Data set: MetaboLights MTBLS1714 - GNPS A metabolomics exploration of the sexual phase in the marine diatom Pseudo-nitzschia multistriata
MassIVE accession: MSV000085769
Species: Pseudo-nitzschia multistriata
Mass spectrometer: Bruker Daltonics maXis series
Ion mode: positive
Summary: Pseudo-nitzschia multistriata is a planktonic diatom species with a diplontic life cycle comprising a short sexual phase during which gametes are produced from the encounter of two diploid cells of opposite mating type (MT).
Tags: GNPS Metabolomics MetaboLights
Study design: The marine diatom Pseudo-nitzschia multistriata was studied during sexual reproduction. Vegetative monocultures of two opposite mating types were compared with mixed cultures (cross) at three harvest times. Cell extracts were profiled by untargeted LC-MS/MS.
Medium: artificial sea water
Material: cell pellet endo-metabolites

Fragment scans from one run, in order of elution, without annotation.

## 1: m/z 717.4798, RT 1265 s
61.032|1,
69.037|1,
73.033|1,
79.058|1,
81.038|1,
81.074|1,
85.033|1,
91.044|1,
91.059|1,
93.075|1,
95.091|1,
97.034|2,
105.075|1,
469.295|3,
470.298|1,
489.264|7,
490.268|2,
717.479|100

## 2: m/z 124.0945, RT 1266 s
83.065|8,
106.070|3,
122.102|34,
124.093|100

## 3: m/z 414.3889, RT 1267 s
67.058|12,
79.059|12,
81.074|7,
91.059|26,
93.075|12,
95.091|9,
100.081|10,
105.075|13,
107.091|6,
119.091|10,
121.108|5,
128.150|13,
130.165|100,
131.092|8,
131.168|9,
133.108|7,
135.124|5,
145.108|5,
156.146|19,
161.140|5,
173.141|6,
175.157|5,
184.178|5,
198.194|19,
212.211|19,
224.212|5,
226.227|11,
238.227|6,
243.222|6,
244.225|5,
252.243|6,
264.244|5,
266.259|6,
332.307|5,
412.364|6,
414.390|71

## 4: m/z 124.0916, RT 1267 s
82.069|3,
83.064|6,
106.070|4,
122.102|38,
124.093|100

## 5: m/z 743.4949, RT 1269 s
61.032|1,
67.058|1,
69.037|1,
73.033|1,
79.059|1,
81.074|1,
85.033|1,
91.059|2,
93.075|1,
97.033|1,
101.029|1,
105.075|1,
489.264|6,
490.267|1,
495.311|3,
496.315|1,
743.495|100

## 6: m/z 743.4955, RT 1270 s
61.032|1,
67.058|1,
69.037|1,
69.074|1,
73.032|1,
79.059|1,
81.038|1,
81.074|1,
85.033|1,
91.059|2,
93.075|1,
97.033|1,
105.075|1,
489.265|7,
490.268|2,
495.311|3,
496.315|1,
743.496|100

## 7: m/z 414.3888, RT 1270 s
67.058|12,
77.043|11,
79.058|13,
81.074|15,
91.059|25,
93.074|11,
95.091|11,
100.081|10,
105.075|14,
107.090|12,
128.150|11,
130.165|100,
133.108|13,
156.146|19,
198.194|26,
212.210|21,
226.226|16,
252.242|10,
266.260|10,
414.390|64

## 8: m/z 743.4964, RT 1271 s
61.032|1,
69.037|1,
73.032|1,
79.058|1,
81.074|1,
85.033|2,
91.059|1,
93.075|1,
95.091|1,
97.033|2,
101.029|1,
105.075|1,
489.264|6,
490.267|2,
495.311|3,
496.314|1,
743.496|100

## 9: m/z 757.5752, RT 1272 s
81.074|13,
84.085|11,
95.091|5,
102.096|44,
123.123|10,
136.059|10,
283.275|46,
284.278|7,
340.335|100,
341.338|19,
721.597|10,
722.600|4,
757.575|94

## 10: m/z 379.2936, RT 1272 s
74.064|6,
79.059|5,
81.074|23,
84.085|9,
102.097|24,
107.091|11,
123.123|30,
124.118|100,
125.122|9,
136.059|78,
138.056|19,
283.275|28,
284.277|7,
332.282|22,
332.784|11,
336.171|4,
340.335|63,
341.337|13,
377.318|4,
379.293|9

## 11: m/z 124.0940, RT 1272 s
62.932|2,
77.043|2,
79.059|2,
83.065|6,
106.071|3,
122.102|39,
124.093|100

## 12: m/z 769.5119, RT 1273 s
67.058|1,
69.038|1,
73.032|1,
79.058|1,
81.074|2,
85.033|2,
91.059|1,
93.075|1,
97.034|2,
491.280|5,
492.284|2,
519.312|2,
733.632|1,
769.512|100

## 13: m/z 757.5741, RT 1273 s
81.074|13,
84.085|12,
95.091|7,
102.097|36,
123.123|12,
128.113|5,
136.059|8,
283.275|49,
284.279|9,
340.335|100,
341.338|21,
721.597|10,
757.575|94

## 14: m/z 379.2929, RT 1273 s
67.058|4,
74.064|6,
79.059|6,
81.074|21,
84.085|11,
95.090|5,
102.097|19,
107.091|11,
123.123|24,
124.118|100,
125.122|9,
136.059|68,
137.062|4,
138.056|17,
283.275|26,
284.279|5,
332.282|20,
332.784|9,
340.336|45,
341.338|10,
379.294|8

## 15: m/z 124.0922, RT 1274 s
79.058|2,
82.069|3,
83.065|5,
106.070|3,
107.078|2,
122.102|35,
124.093|100

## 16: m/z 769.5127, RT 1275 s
67.058|1,
73.032|1,
79.058|1,
81.074|1,
85.033|1,
91.059|1,
93.075|2,
97.033|1,
105.075|1,
107.091|1,
226.961|1,
491.279|6,
492.282|1,
519.311|3,
520.317|1,
769.511|100

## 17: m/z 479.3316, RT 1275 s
381.218|9,
391.240|33,
392.245|10,
417.292|5,
432.316|100,
433.320|33

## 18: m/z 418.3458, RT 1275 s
69.074|2,
123.047|1,
140.114|24,
141.117|2,
418.345|100

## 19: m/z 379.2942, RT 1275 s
81.074|21,
84.085|7,
95.091|8,
102.097|18,
107.091|10,
123.123|30,
124.118|100,
125.122|8,
136.059|71,
138.056|20,
283.275|26,
284.278|4,
332.283|16,
332.784|10,
340.335|52,
341.339|11,
379.293|8

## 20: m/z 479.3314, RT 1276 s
381.219|7,
391.240|30,
392.245|13,
417.293|5,
432.316|100,
433.320|26,
434.323|5

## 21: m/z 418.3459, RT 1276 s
123.047|2,
140.114|27,
141.118|2,
418.346|100

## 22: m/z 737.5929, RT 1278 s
81.074|13,
84.085|8,
102.097|28,
123.123|15,
311.307|23,
312.310|6,
368.367|100,
369.370|25,
737.592|67

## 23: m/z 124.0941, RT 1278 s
77.043|1,
80.054|2,
82.069|2,
83.065|7,
106.071|2,
122.103|28,
124.093|100

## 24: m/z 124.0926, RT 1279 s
64.931|1,
79.058|2,
82.069|2,
83.065|6,
106.071|2,
107.078|1,
122.103|23,
124.093|100

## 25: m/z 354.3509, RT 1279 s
70.069|10,
85.105|5,
88.080|88,
89.084|5,
354.351|100

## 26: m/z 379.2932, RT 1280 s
81.074|19,
84.085|8,
95.091|5,
102.097|15,
107.091|11,
123.123|28,
124.118|100,
125.122|9,
136.059|70,
137.063|5,
138.056|20,
283.275|24,
284.279|4,
332.282|22,
332.785|11,
340.335|47,
341.338|12,
379.293|11

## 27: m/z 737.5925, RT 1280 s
81.074|11,
84.085|9,
95.090|4,
102.097|30,
123.123|12,
311.307|22,
312.311|5,
368.367|100,
369.371|23,
737.592|64

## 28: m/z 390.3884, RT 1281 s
67.058|14,
69.074|5,
79.058|7,
81.074|13,
93.075|4,
95.090|12,
100.081|4,
109.107|10,
128.150|10,
130.166|96,
131.169|9,
156.146|8,
198.194|11,
212.211|13,
226.227|12,
238.228|5,
240.243|13,
252.243|5,
254.259|13,
266.260|5,
268.275|12,
280.276|6,
282.292|10,
294.292|6,
296.307|6,
308.307|5,
390.389|100

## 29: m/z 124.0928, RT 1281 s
62.933|2,
64.931|2,
79.058|2,
82.070|2,
83.065|5,
106.070|3,
122.103|31,
124.093|100

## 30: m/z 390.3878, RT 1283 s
67.058|14,
71.090|4,
79.058|5,
81.074|18,
89.064|18,
93.074|6,
95.091|9,
100.081|5,
109.107|7,
123.123|5,
128.150|8,
130.165|96,
131.169|7,
133.092|10,
156.145|9,
198.194|15,
212.209|12,
226.227|9,
240.242|12,
252.243|6,
254.258|13,
266.259|7,
268.275|12,
280.274|7,
282.291|9,
294.291|6,
296.307|6,
308.306|8,
329.126|5,
390.388|100

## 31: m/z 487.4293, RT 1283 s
485.377|13,
485.413|9,
487.430|100

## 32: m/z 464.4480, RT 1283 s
71.090|10,
85.106|6,
89.064|84,
99.122|8,
107.076|7,
127.155|5,
133.092|50,
151.104|7,
177.120|21,
195.131|100,
196.135|10,
197.234|5,
285.291|5,
391.357|93,
392.360|22,
462.372|9

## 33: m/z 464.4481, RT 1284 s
71.089|14,
85.106|10,
89.064|79,
90.068|5,
107.076|10,
133.093|58,
141.171|6,
151.104|5,
177.120|22,
195.132|100,
196.135|9,
197.236|6,
235.141|4,
285.291|10,
391.357|80,
392.361|25,
393.362|4,
462.373|6

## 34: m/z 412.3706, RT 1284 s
412.371|100

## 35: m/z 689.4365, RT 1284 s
379.105|50,
380.108|10,
411.132|100,
412.135|18,
689.438|11

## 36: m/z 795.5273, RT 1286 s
93.074|4,
795.527|100

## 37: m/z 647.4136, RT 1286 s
647.413|100

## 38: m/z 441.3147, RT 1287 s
315.170|11,
441.314|100

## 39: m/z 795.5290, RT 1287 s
85.033|2,
91.059|2,
97.034|2,
195.012|2,
491.281|3,
517.297|3,
519.310|3,
795.528|100

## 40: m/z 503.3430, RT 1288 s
275.127|15,
293.138|100,
294.140|18,
311.149|13,
375.301|8,
463.372|4,
501.374|7,
501.403|12,
501.446|19,
503.342|38
